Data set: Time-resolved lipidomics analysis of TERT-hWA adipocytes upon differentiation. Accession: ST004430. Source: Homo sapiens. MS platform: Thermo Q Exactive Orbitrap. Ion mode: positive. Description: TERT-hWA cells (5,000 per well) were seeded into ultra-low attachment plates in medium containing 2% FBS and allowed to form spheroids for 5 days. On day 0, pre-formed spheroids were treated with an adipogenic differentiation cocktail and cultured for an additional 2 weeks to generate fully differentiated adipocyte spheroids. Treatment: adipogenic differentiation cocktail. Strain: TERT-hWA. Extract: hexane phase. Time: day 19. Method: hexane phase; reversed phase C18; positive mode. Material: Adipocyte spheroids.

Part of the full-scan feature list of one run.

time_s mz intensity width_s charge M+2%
352 1131.6176 5.2e4 14 - -
352 1103.6230 5.1e4 11 1 -
352 1082.6930 2.7e4 11 - -
355 518.3762 1.0e5 54 - -
355 478.4101 5.4e4 57 - -
355 444.2875 4.8e4 467 - -
355 583.2949 4.5e4 57 - -
355 371.1011 3.6e4 49 - -
355 482.8557 2.6e4 19 - -
358 538.1450 1.8e5 30 1 30
358 292.8636 3.8e4 521 - -
361 478.1782 1.7e5 52 1 -
361 955.5701 9.2e4 14 1 -
361 330.2637 2.4e4 27 - -
366 519.3599 1.9e5 51 1 -
366 546.4074 1.4e5 54 1 -
369 730.2450 2.1e5 11 1 48
369 962.6344 1.6e5 19 1 24
369 490.3450 1.2e5 54 1 -
369 532.3919 1.2e5 54 1 -
369 522.3112 9.4e4 51 1 -
369 364.3572 6.9e4 24 - -
369 504.3215 4.2e4 32 - -
369 375.0666 3.1e4 72 - -
372 967.5908 9.2e4 21 1 -
372 990.6669 8.0e4 19 1 -
374 476.3521 2.1e5 8 - -
374 369.4287 6.8e4 83 - -
374 335.2212 2.8e4 83 - -
374 283.1754 2.6e4 67 - -
377 831.5744 3.4e4 43 - -
377 283.1904 2.9e4 22 - -
377 536.4523 2.9e4 38 - -
377 462.1469 2.8e4 62 - -
377 476.9063 2.2e4 11 - -
379 578.4216 6.3e4 13 - -
379 371.8849 2.7e4 22 - -
379 322.2955 2.6e4 21 - -
382 368.4252 2.2e5 86 - -
382 482.3244 3.6e4 35 - -
